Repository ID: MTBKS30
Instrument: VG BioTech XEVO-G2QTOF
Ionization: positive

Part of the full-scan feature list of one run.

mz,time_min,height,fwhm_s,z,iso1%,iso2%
125.057,5.57,5.8e1,12,-,-,-
169.085,5.59,6.6e2,7,-,-,-
123.082,5.72,1.6e2,10,-,-,-
487.271,5.78,9.4e2,7,-,-,-
1089.515,5.78,9.2e2,7,-,-,-
1169.466,5.79,2.9e3,7,1,62,35
169.086,5.79,2.5e3,11,1,11,-
381.138,5.79,4.6e2,8,-,-,-
1133.434,5.79,1.7e2,4,1,61,-
567.226,5.80,2.8e3,11,1,28,9
469.256,5.80,1.1e3,10,1,47,-
433.238,5.80,4.5e2,10,-,-,-
549.225,5.80,2.9e2,4,-,-,-
1172.454,5.80,2.6e2,3,1,41,-
549.206,5.80,2.3e2,10,-,-,-
452.257,5.80,1.2e2,5,-,-,-
1152.429,5.80,9.5e1,7,-,-,-
1090.500,5.82,6.1e2,7,-,-,-
283.170,5.82,2.8e2,7,-,-,-
1151.470,5.82,2.4e2,5,-,-,-
1036.481,5.82,1.0e2,7,-,-,-
382.135,5.82,9.4e1,6,-,-,-
1153.452,5.82,4.5e1,7,-,-,-
550.243,5.82,3.9e1,5,-,-,-
1091.519,5.83,3.6e2,5,-,-,-
735.326,5.83,1.1e2,5,-,-,-
955.516,5.83,6.9e1,2,-,-,-
1073.515,5.83,6.7e1,7,-,-,-
531.202,5.85,4.1e2,6,-,-,-
125.096,5.90,1.5e2,6,-,-,-
169.087,6.04,3.6e2,2,-,-,-
486.259,6.05,8.7e1,4,-,-,-
97.101,6.18,3.8e1,3,-,-,-
267.181,6.23,3.6e1,6,-,-,-
169.087,6.24,3.1e2,5,-,-,-
551.228,6.24,2.9e2,5,-,-,-
533.220,6.24,8.2e1,5,-,-,-
471.280,6.25,1.5e2,5,-,-,-
453.256,6.64,6.9e1,3,-,-,-
405.277,6.73,8.1e1,5,-,-,-
406.283,6.74,5.9e1,3,-,-,-
169.087,6.75,1.3e2,4,-,-,-
239.143,6.87,6.9e1,7,-,-,-
415.225,6.88,2.1e2,9,-,-,-
151.074,6.88,7.1e1,8,-,-,-
469.258,6.90,2.6e3,5,1,27,-
169.085,6.90,1.2e3,5,-,-,-
123.079,6.90,2.6e2,5,-,-,-
155.082,6.90,7.9e1,4,-,-,-
415.238,6.90,4.0e1,8,-,-,-
433.241,6.91,3.6e2,4,-,-,-
301.178,6.91,1.1e2,9,-,-,-
143.082,6.91,4.1e1,5,-,-,-
283.171,6.93,5.9e2,5,-,-,-
125.096,6.93,2.6e2,4,-,-,-
397.219,6.93,6.7e1,5,-,-,-
281.155,6.94,6.6e1,5,-,-,-
221.132,6.94,5.0e1,5,-,-,-
237.136,6.94,4.9e1,6,-,-,-
452.246,6.99,2.5e1,7,-,-,-
169.081,7.95,1.7e2,2,-,-,-
454.262,7.95,1.0e2,1,-,-,-
184.077,9.14,1.9e2,4,-,-,-
184.072,9.14,3.5e2,4,-,-,-
104.107,9.86,5.9e1,40,-,-,-
646.250,11.47,3.2e2,3,-,-,-
648.248,11.47,1.4e2,4,-,-,-
105.953,12.58,6.2e1,7,-,-,-
97.970,13.32,7.8e1,6,-,-,-
141.960,13.34,7.6e1,7,-,-,-
97.966,13.35,7.7e1,4,-,-,-
141.956,13.46,7.7e1,5,-,-,-
141.962,13.50,1.0e2,3,-,-,-
97.969,13.59,1.6e2,6,-,-,-
97.968,13.67,1.8e2,2,-,-,-
141.961,13.67,9.4e1,4,-,-,-
97.971,13.75,8.9e1,5,-,-,-
97.970,13.89,1.8e2,2,-,-,-
141.956,13.90,1.3e2,6,-,-,-
97.968,13.97,1.7e2,2,-,-,-
141.960,14.06,1.4e2,2,-,-,-
141.955,14.10,6.4e1,4,-,-,-
97.968,14.12,1.2e2,4,-,-,-
141.960,14.21,1.0e2,2,-,-,-
97.970,14.22,1.1e2,2,-,-,-
97.965,14.26,1.0e2,1,-,-,-
141.955,14.27,5.0e1,2,-,-,-
97.969,14.49,9.4e1,8,-,-,-
141.961,14.49,9.3e1,4,-,-,-
97.969,14.62,9.7e1,3,-,-,-
97.968,14.66,9.4e1,4,-,-,-
141.954,14.67,8.5e1,2,-,-,-
141.959,14.73,7.8e1,2,-,-,-
141.955,14.76,5.8e1,2,-,-,-
100.932,14.76,2.5e1,3,-,-,-
97.971,14.82,5.7e1,1,-,-,-
